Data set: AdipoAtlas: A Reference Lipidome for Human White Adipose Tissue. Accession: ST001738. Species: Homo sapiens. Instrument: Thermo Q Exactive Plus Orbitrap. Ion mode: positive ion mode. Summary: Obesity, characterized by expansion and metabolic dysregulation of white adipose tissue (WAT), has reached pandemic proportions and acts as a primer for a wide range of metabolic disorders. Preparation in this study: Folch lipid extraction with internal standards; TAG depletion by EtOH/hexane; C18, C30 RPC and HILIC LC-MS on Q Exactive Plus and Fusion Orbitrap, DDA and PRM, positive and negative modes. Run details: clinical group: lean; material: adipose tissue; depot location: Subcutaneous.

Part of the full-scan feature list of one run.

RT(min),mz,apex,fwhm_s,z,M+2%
3.20,214.084,3.9e5,5,-,-
3.21,221.170,2.9e6,6,2,-
3.21,522.598,1.8e6,5,1,7
3.21,405.196,1.5e6,19,1,-
3.21,280.176,6.4e5,20,1,-
3.21,441.332,4.6e5,7,1,-
3.21,198.997,2.6e5,7,-,-
3.21,508.385,2.6e5,7,-,-
3.23,210.058,8.6e5,308,-,-
3.24,244.264,1.0e6,6,1,-
3.24,494.566,8.4e5,5,1,-
3.24,290.248,7.7e5,5,1,-
3.24,384.217,5.6e5,20,-,-
3.24,174.957,2.6e5,52,-,-
3.25,302.196,2.4e6,6,1,-
3.25,400.357,3.3e5,27,1,-
3.25,421.761,2.5e5,22,-,-
3.25,228.232,4.9e5,7,-,-
3.28,214.084,3.8e5,7,-,-
3.29,270.316,2.6e5,11,-,-
3.31,214.095,3.9e5,22,-,-
3.31,485.309,2.9e5,7,-,-
3.32,399.411,7.6e5,5,1,-
3.32,480.353,6.9e5,10,-,-
3.32,368.425,5.1e5,5,1,-
3.34,244.227,3.6e5,11,-,-
3.35,638.608,6.5e5,6,1,-
3.35,421.259,5.9e5,24,-,-
3.35,666.640,2.7e5,7,1,-
3.36,153.114,1.1e6,7,-,-
3.38,151.098,1.2e6,7,-,-
3.38,165.114,6.6e5,7,-,-
3.38,167.129,4.1e5,7,-,-
3.38,176.093,3.6e5,7,-,-
3.38,204.125,2.8e5,6,-,-
3.38,184.170,4.2e5,6,-,-
3.39,242.284,1.5e6,5,1,-
3.39,206.175,1.5e6,7,1,-
3.39,610.577,3.2e5,5,1,-
3.39,184.003,2.7e5,33,-,-
3.41,614.423,3.5e5,31,-,-
3.41,201.002,2.6e5,67,-,-
3.42,645.931,8.4e5,36,-,-
3.44,161.968,1.1e6,59,-,-
3.44,614.758,3.4e5,26,-,-
3.46,234.206,3.3e5,8,-,-
3.47,452.322,2.0e6,13,1,-
3.47,457.277,9.3e5,11,1,-
3.47,284.295,3.5e5,8,1,-
3.48,201.976,2.5e5,54,-,-
3.49,646.432,3.8e5,31,-,-
3.50,151.098,7.3e5,2,-,-
3.51,214.253,2.8e6,6,1,-
3.51,214.084,4.2e5,11,-,-
3.52,158.973,2.6e6,72,-,-
3.53,337.169,2.6e5,12,-,-
3.55,163.969,3.3e5,52,-,-
3.55,360.206,3.0e5,5,-,-
3.56,605.079,5.3e5,15,3,-
3.57,645.429,1.4e6,33,-,-
3.57,632.417,1.0e6,41,-,-
3.57,212.143,8.8e5,5,1,-
3.57,178.109,5.7e5,4,-,-
3.57,657.367,4.2e5,8,-,-
3.57,632.918,3.4e5,25,-,-
3.57,898.602,3.2e5,33,-,-
3.57,318.196,4.9e5,8,2,-
3.57,648.380,4.4e5,24,1,-
3.57,467.235,2.5e5,24,-,-
3.58,153.114,1.3e6,3,-,-
3.58,151.098,1.2e6,3,-,-
3.58,165.114,8.2e5,3,-,-
3.58,167.129,5.5e5,4,-,-
3.58,204.124,2.8e5,5,-,-
3.60,217.050,1.4e6,20,-,-
3.60,214.084,4.8e5,5,-,-
3.60,162.005,2.6e5,21,-,-
3.61,629.098,3.5e5,17,-,-
3.61,633.891,3.5e5,12,2,-
3.61,202.014,2.5e5,27,-,-
3.62,165.051,2.8e6,50,-,-
3.62,228.232,1.7e6,7,1,-
3.62,667.442,1.5e6,50,2,-
3.62,694.466,3.7e5,21,2,-
3.63,899.103,3.5e5,24,-,-
3.63,297.991,2.9e5,28,-,-
3.63,153.114,2.1e6,2,-,-
3.63,151.098,1.6e6,3,-,-
3.63,165.114,1.3e6,3,-,-
3.63,178.109,8.5e5,3,-,-
3.63,192.124,8.4e5,5,-,-
3.63,167.129,8.3e5,4,-,-
3.63,163.098,6.6e5,6,-,-
3.63,194.140,5.2e5,3,-,-
3.63,190.109,4.9e5,6,-,-
3.63,282.206,3.3e5,31,-,-
3.63,177.114,3.0e5,4,-,-
3.63,167.093,2.9e5,5,-,-
3.63,154.098,2.5e5,4,-,-
3.64,631.915,2.4e6,44,-,-
3.64,388.394,3.9e5,5,1,-
3.65,214.085,4.3e5,7,-,-
3.66,219.174,5.9e5,12,1,-
3.66,214.095,3.8e5,17,-,-
3.67,390.733,1.9e6,26,-,-
3.67,804.590,2.6e5,15,1,-
3.68,348.722,2.9e6,23,-,-
3.68,358.239,8.7e5,24,-,-
3.68,359.713,6.6e5,23,-,-
3.68,681.458,6.0e5,41,2,-
3.68,726.545,4.6e5,10,-,-
3.68,655.905,3.2e5,15,-,-
3.69,356.389,1.7e6,4,1,-
3.69,619.755,4.8e5,32,-,-
3.70,391.235,7.5e5,17,-,-
3.70,394.749,4.9e5,7,-,-
3.70,806.606,4.7e5,13,1,-
3.70,402.226,4.0e5,15,-,-
3.70,552.411,3.5e5,9,-,-
3.70,396.258,3.0e5,10,-,-
3.71,854.575,3.5e5,8,-,-
3.71,638.442,3.0e5,16,3,-
3.71,617.398,2.6e5,18,-,-
3.72,360.362,1.1e6,4,1,-
3.72,401.724,8.0e5,25,1,-
3.72,629.433,3.6e5,22,-,-
3.73,306.290,3.1e6,5,1,-
3.73,774.542,2.8e6,11,-,-
3.73,710.417,6.5e5,37,-,-
3.73,788.488,4.5e5,9,1,-
3.74,449.222,1.1e6,15,-,-
3.74,395.757,5.8e5,8,-,-
3.75,620.089,4.6e5,29,-,-
3.75,214.084,3.9e5,12,-,-
3.76,790.505,6.2e5,12,-,-
3.76,772.033,4.2e5,6,-,-
3.76,785.414,4.0e5,13,-,-
3.76,769.516,2.8e5,8,-,-
3.76,244.263,2.8e5,5,-,-
3.76,427.240,2.8e6,13,-,-
3.76,780.591,2.7e6,13,1,12
3.76,780.458,2.6e6,23,-,-
3.76,775.545,1.4e6,11,-,-
3.76,453.343,1.2e6,12,1,-
3.76,697.441,1.1e6,22,1,-
3.76,772.524,1.0e6,10,1,-
3.76,221.671,4.4e5,6,-,-
3.76,270.315,3.6e5,6,-,-
3.76,921.116,3.6e5,10,-,-
3.76,762.543,3.2e5,8,-,-
3.76,530.288,2.8e5,11,-,-
3.76,935.634,2.5e5,2,-,-
3.77,744.002,2.9e5,6,-,-
3.78,727.535,5.2e5,5,-,-
3.78,770.524,3.7e5,8,2,-
3.78,214.095,3.6e5,13,-,-
3.79,221.170,1.6e6,7,-,-
3.79,756.508,2.8e5,10,2,-
3.79,242.284,2.5e5,7,-,-
3.80,428.243,5.7e5,12,-,-
3.80,766.574,4.5e5,12,1,-
3.80,324.202,3.4e5,14,-,-
3.80,736.527,2.5e5,9,1,-
3.81,746.509,1.7e6,9,1,-
3.81,764.559,4.6e5,10,1,-
3.81,590.404,3.8e5,3,-,-
3.81,791.508,3.6e5,9,-,-
3.81,771.530,3.2e5,10,-,-
3.81,484.282,2.6e5,10,-,-
3.81,890.604,2.5e5,12,-,-
3.82,722.511,2.7e6,10,1,-
3.82,653.928,2.4e6,53,-,-
3.82,165.051,2.3e6,5,-,-
3.82,230.248,1.2e6,5,1,-
3.82,762.472,6.6e5,8,1,-
3.82,757.515,4.3e5,9,2,-
3.82,318.315,4.3e5,5,-,-
3.82,524.379,8.6e5,9,1,-
3.82,381.741,5.0e5,9,2,-
3.83,153.113,1.2e6,4,-,-
3.83,151.098,9.8e5,6,-,-
3.83,163.098,7.0e5,7,-,-
3.83,165.114,6.6e5,5,-,-
3.83,443.272,5.3e5,23,-,-
3.83,192.124,4.0e5,7,-,-
3.83,178.109,3.6e5,6,-,-
3.83,155.129,3.4e5,4,-,-
3.83,167.129,3.1e5,7,-,-
3.83,877.592,2.7e5,12,-,-
3.83,779.528,2.5e5,9,-,-
3.83,190.109,2.5e5,8,-,-
3.84,792.554,1.1e6,9,1,-
3.84,466.275,3.7e5,8,-,-
3.84,629.767,2.5e5,8,-,-
3.85,668.445,4.2e5,27,2,-
3.85,920.615,3.4e5,11,-,-
3.86,340.357,2.5e5,5,-,-
3.88,755.579,1.5e6,14,-,-
3.88,794.569,1.1e6,12,1,-
3.88,790.536,7.5e5,10,1,-
3.88,797.588,4.3e5,12,1,-
3.88,214.084,3.4e5,5,-,-
3.88,620.424,3.3e5,9,-,-
3.89,199.039,3.0e6,6,-,-
3.89,764.522,1.1e6,9,1,-
3.89,256.275,3.2e5,4,-,-
3.89,403.754,3.1e5,4,-,-
3.89,757.594,4.3e5,12,-,-
3.90,214.084,4.7e5,9,-,-
3.91,796.585,7.4e5,13,-,-
3.91,391.736,3.4e5,12,-,-
3.91,701.393,2.8e5,23,-,-
3.92,696.437,3.1e6,22,-,-
3.92,754.575,2.8e6,12,-,-
3.92,781.462,9.1e5,24,1,-
3.92,756.591,8.0e5,14,-,-
3.92,501.303,4.9e5,8,-,-
3.92,383.756,2.5e5,6,-,-
3.93,714.543,1.4e6,10,-,-
3.93,703.973,4.7e5,33,2,-
3.94,349.224,1.1e6,24,2,-
3.94,272.258,9.7e5,7,1,-
3.94,346.707,3.6e5,10,-,-
3.95,214.095,3.6e5,5,-,-
3.95,340.209,3.6e5,15,-,-
3.95,355.722,2.9e5,17,-,-
3.96,496.348,2.7e6,8,1,4
3.96,228.243,4.4e5,4,-,-
3.96,644.108,4.2e5,9,-,-
3.96,782.606,3.3e5,15,1,-
3.97,698.512,9.1e5,10,-,-
3.97,716.559,8.3e5,15,1,-
3.97,321.290,7.2e5,5,1,-
3.97,202.217,4.5e5,6,-,-
3.97,738.507,4.2e5,13,1,-
3.98,715.546,6.4e5,9,-,-
3.98,758.606,5.9e5,15,1,-
3.98,692.406,4.3e5,16,1,-
3.98,766.506,3.0e5,10,1,-
3.99,770.570,1.6e6,10,1,-
3.99,704.549,1.4e6,11,1,-
4.00,355.220,1.1e6,12,-,-
4.00,214.095,3.4e5,5,-,-
4.00,199.006,2.8e5,3,-,-
4.01,654.430,1.1e6,48,-,-
4.01,699.515,4.3e5,8,-,-
4.01,654.931,3.5e5,23,-,-
4.01,590.598,3.3e5,5,-,-
4.01,346.253,3.1e5,7,-,-
4.01,738.474,2.8e5,12,1,-
4.02,674.512,1.7e6,10,1,-
4.02,239.212,1.4e6,5,1,-
4.02,772.586,6.2e5,15,1,-
4.02,209.201,5.9e5,6,-,-
4.02,754.443,5.6e5,33,-,-
4.02,740.489,2.5e5,10,-,-
4.02,193.071,6.3e5,8,-,-
4.03,340.394,8.2e5,6,1,-
4.03,214.085,2.8e5,4,-,-
4.03,688.527,2.8e5,11,1,-
4.04,306.279,1.0e6,5,-,-
4.04,210.097,8.4e5,8,-,-
4.04,316.212,6.8e5,5,-,-
4.04,218.034,2.5e5,6,-,-
4.05,219.018,8.3e5,10,-,-
4.06,153.114,6.9e5,2,-,-
4.06,151.098,6.9e5,3,-,-
4.06,215.053,3.6e5,8,-,-
4.07,716.981,3.4e5,14,-,-
4.08,748.576,7.6e5,15,1,-
4.09,312.362,1.5e6,5,1,-
4.09,214.084,4.1e5,12,-,-
4.10,643.774,3.8e5,16,-,-
4.11,367.368,7.3e5,6,1,-
4.11,703.471,6.4e5,37,-,-
4.11,676.528,6.0e5,14,1,-
4.11,774.601,2.7e5,14,1,-
4.11,732.555,2.7e5,10,-,-
4.11,198.997,2.6e5,9,-,-
4.12,711.566,1.7e6,10,1,-
4.12,369.384,1.3e6,5,1,-
4.12,714.507,3.8e5,8,1,-
4.12,730.539,2.5e5,11,-,-
4.13,391.754,2.8e5,18,2,-
4.14,336.290,2.2e6,6,1,-
4.14,215.089,5.9e5,115,-,-
4.16,690.507,9.8e5,10,1,-
4.16,690.458,5.4e5,40,-,-
4.16,704.560,5.4e5,9,1,-
4.17,282.155,1.9e6,10,1,-
4.17,824.485,9.3e5,23,-,-
4.17,174.185,3.8e5,6,-,-
4.18,153.114,6.4e5,5,-,-
4.18,163.098,5.7e5,7,-,-
4.18,165.114,5.0e5,10,-,-
4.19,265.128,3.7e5,9,-,-
4.20,214.094,3.7e5,3,-,-
4.20,199.006,3.0e5,12,-,-
4.21,287.110,6.8e5,10,-,-
4.21,214.085,4.4e5,10,-,-
4.21,825.488,3.7e5,25,-,-
4.21,596.437,5.4e5,7,1,-
4.21,634.430,4.6e5,9,3,-
4.21,692.523,3.4e5,12,1,-
4.21,198.997,2.7e5,12,-,-
4.22,689.455,1.6e6,47,2,-
4.22,192.124,3.1e5,6,-,-
4.22,178.109,2.9e5,5,-,-
4.22,190.109,2.8e5,14,-,-
4.24,493.248,1.1e6,12,-,-
4.24,677.918,4.7e5,31,-,-
4.24,214.084,4.1e5,3,-,-
4.24,365.243,3.8e5,7,-,-
4.25,341.353,4.6e5,6,-,-
4.26,471.266,1.6e6,12,1,-
4.26,256.300,3.3e5,6,-,-
4.26,201.002,2.5e5,18,-,-
4.27,411.234,2.3e6,12,-,-
4.27,214.095,4.4e5,5,-,-
4.28,302.196,9.1e5,15,-,-
4.29,741.467,4.9e5,23,-,-
4.29,424.239,3.7e5,18,-,-
4.29,159.045,2.9e5,11,-,-
4.29,656.406,2.7e5,10,-,-
4.30,568.405,1.3e6,7,1,-
4.30,229.191,5.8e5,5,-,-
4.30,412.237,4.2e5,12,-,-
4.32,573.361,2.9e5,6,1,-
4.33,325.227,1.3e6,5,1,-
4.33,381.726,6.8e5,16,-,-
4.33,678.419,3.4e5,25,-,-
4.33,326.217,3.4e5,5,-,-
4.33,198.996,2.6e5,5,-,-
4.33,364.225,2.5e5,5,-,-
4.34,740.463,1.2e6,22,-,-
4.34,380.252,9.8e5,15,-,-
4.34,219.174,7.1e5,9,-,-
4.34,214.084,5.3e5,8,-,-
4.34,488.288,4.2e5,40,-,-
4.35,413.248,3.9e5,13,-,-
4.35,205.038,3.3e5,99,-,-
4.36,658.784,2.7e5,16,-,-
4.36,198.997,2.7e5,8,-,-
4.36,635.099,2.6e5,11,-,-
4.37,405.213,1.7e6,13,1,-
4.37,334.310,3.6e5,5,1,-
4.39,370.735,1.8e6,16,2,-
4.39,676.944,4.8e5,39,-,-
4.39,377.725,2.6e5,32,-,-
4.40,639.411,2.5e5,9,-,-
4.40,412.746,9.8e5,23,-,-
4.40,423.737,8.2e5,20,1,-
4.40,313.321,7.0e5,5,1,-
4.40,398.363,4.5e5,5,-,-
4.40,738.492,4.1e5,21,2,-
4.40,461.730,2.5e5,13,-,-
4.41,725.484,8.0e5,38,-,-
4.41,320.295,6.9e5,5,1,-
4.41,713.946,2.7e5,16,-,-
4.42,238.217,4.7e5,5,-,-
4.43,177.981,2.5e6,183,1,-
4.43,545.330,8.2e5,7,1,-
4.43,649.105,3.6e5,34,1,-
4.44,377.233,1.5e6,12,1,-
4.44,676.443,1.4e6,37,-,-
4.44,306.279,1.2e6,5,-,-
4.44,312.326,3.1e5,14,-,-
4.44,726.488,2.7e5,35,-,-
4.44,201.002,2.5e5,9,-,-
4.45,214.085,4.3e5,7,-,-
4.46,386.238,5.7e5,37,-,-
4.46,377.735,5.6e5,13,2,-
4.46,649.440,3.6e5,25,-,-
4.46,307.282,2.9e5,4,-,-
4.46,465.286,2.7e5,18,-,-
4.47,725.986,5.8e5,31,-,-
4.47,325.321,3.8e5,5,-,-
4.47,368.720,3.6e5,7,-,-
4.47,317.959,3.1e5,96,-,-
4.49,204.196,1.2e6,5,1,-
4.49,201.997,7.4e5,177,-,-
4.50,698.958,6.3e5,34,-,-
4.50,205.994,5.2e5,128,-,-
4.50,367.274,4.3e5,5,1,-
4.50,620.424,3.3e5,6,-,-
4.50,798.469,3.2e5,39,-,-
4.51,292.263,8.7e5,5,1,-
4.51,200.237,5.3e5,5,-,-
4.51,747.999,5.0e5,41,-,-
4.52,711.468,1.6e6,44,-,-
4.52,320.958,1.2e6,83,-,-
4.53,430.389,2.8e6,6,1,3
4.53,202.180,2.1e6,7,1,-
4.53,661.424,3.5e5,29,-,-
4.53,214.084,4.1e5,15,-,-
4.54,711.970,1.3e6,45,2,-
4.54,153.114,3.4e5,3,-,-
4.55,278.248,3.5e5,6,-,-
4.55,761.511,2.7e5,39,2,-
4.55,658.449,2.6e5,9,-,-
